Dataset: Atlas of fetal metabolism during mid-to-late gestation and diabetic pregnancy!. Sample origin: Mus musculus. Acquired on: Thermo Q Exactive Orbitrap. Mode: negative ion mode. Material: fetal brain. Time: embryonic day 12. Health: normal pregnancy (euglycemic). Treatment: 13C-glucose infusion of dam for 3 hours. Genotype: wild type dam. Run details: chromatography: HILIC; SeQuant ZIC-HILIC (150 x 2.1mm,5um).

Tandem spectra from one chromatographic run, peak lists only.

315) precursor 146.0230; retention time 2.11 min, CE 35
    56.193/441
    63.189/396
    79.519/446
    85.027/479
    87.007/1000
    91.009/444

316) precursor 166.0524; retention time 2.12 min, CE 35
    68.994/129
    71.012/140
    81.033/127
    81.951/1000
    81.959/141
    97.028/460
    125.095/88
    142.870/86
    153.004/98

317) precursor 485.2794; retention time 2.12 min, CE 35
    53.918/11
    53.921/49
    469.248/7
    485.280/1000

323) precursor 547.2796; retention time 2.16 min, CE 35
    53.921/45
    485.279/1000

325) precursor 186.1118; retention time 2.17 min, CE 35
    97.064/65
    125.095/1000
    142.122/74
    168.101/35
    186.112/754

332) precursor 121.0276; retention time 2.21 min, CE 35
    93.033/58
    108.020/19
    121.028/1000

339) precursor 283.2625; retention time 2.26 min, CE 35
    283.137/13
    283.262/1000
    283.329/9

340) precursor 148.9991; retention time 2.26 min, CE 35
    78.957/503
    96.968/18
    148.999/1000

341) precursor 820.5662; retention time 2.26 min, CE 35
    78.957/227
    124.999/474
    152.994/106
    163.015/72
    179.010/81
    253.216/45
    255.231/1000
    281.247/975
    282.250/32

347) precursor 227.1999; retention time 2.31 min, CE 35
    209.165/11
    227.200/1000

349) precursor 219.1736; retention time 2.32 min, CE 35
    219.089/13
    219.139/11
    219.149/6
    219.174/1000
    219.218/11
    219.247/5
    219.270/7

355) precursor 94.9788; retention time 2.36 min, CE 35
    76.968/1000
    94.979/885

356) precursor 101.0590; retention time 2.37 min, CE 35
    56.994/466
    60.992/261
    73.028/29
    99.041/19
    101.059/1000

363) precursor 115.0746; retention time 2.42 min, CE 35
    54.983/10
    59.012/12
    68.994/51
    71.012/289
    71.049/31
    76.093/11
    98.023/15
    115.075/1000

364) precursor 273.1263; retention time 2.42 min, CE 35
    61.987/387
    62.962/432
    63.961/487
    78.957/598
    93.033/1000
    110.125/343
    114.054/868
    158.026/502
    159.869/386
    183.838/376
    189.138/596
    207.149/725

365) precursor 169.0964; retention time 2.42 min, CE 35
    60.064/17
    68.012/22
    71.012/81
    75.073/20
    81.951/24
    97.028/66
    97.992/24
    103.082/24
    125.033/34
    125.095/91
    126.090/31
    140.069/20
    142.122/236
    152.106/75
    153.090/62
    169.096/1000

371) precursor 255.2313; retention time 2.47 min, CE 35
    255.126/12
    255.176/11
    255.231/1000

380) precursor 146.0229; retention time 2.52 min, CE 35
    85.028/1000
    87.007/986
    101.022/635
    120.065/799

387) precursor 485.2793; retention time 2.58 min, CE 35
    53.918/11
    53.921/50
    469.250/6
    485.280/1000

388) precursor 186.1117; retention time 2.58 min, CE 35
    97.064/56
    125.095/1000
    142.122/77
    168.101/33
    186.112/753

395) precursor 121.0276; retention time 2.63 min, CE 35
    77.038/26
    81.886/12
    93.033/69
    121.028/1000

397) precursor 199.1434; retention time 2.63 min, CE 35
    58.992/90
    68.994/114
    128.995/414
    139.111/35
    146.986/55
    181.133/1000
    182.136/45

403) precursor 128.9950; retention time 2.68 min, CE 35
    59.012/774
    85.064/310
    86.060/311
    87.044/1000
    91.994/280
    99.007/855
    112.039/276

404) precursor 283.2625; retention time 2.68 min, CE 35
    283.118/5
    283.195/7
    283.262/1000
    283.314/5
    283.326/6

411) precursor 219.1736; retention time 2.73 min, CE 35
    219.085/14
    219.139/10
    219.174/1000
    219.218/11
    219.249/7

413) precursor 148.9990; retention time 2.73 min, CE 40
    78.957/810
    96.968/37
    148.999/1000

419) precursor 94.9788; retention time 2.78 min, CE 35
    76.968/1000
    94.979/841

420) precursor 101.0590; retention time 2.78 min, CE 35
    56.994/723
    60.992/397
    73.028/40
    99.041/33
    101.059/1000

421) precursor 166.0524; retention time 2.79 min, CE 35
    68.994/129
    81.951/1000
    82.959/96
    96.958/84
    97.027/72
    125.095/74
    142.111/80
    150.987/145

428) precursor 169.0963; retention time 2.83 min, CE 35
    66.033/18
    71.012/95
    81.952/22
    82.028/20
    83.964/23
    88.878/21
    96.958/26
    125.095/67
    126.091/36
    140.069/26
    142.122/94
    150.987/117
    152.106/63
    153.090/53
    169.096/1000
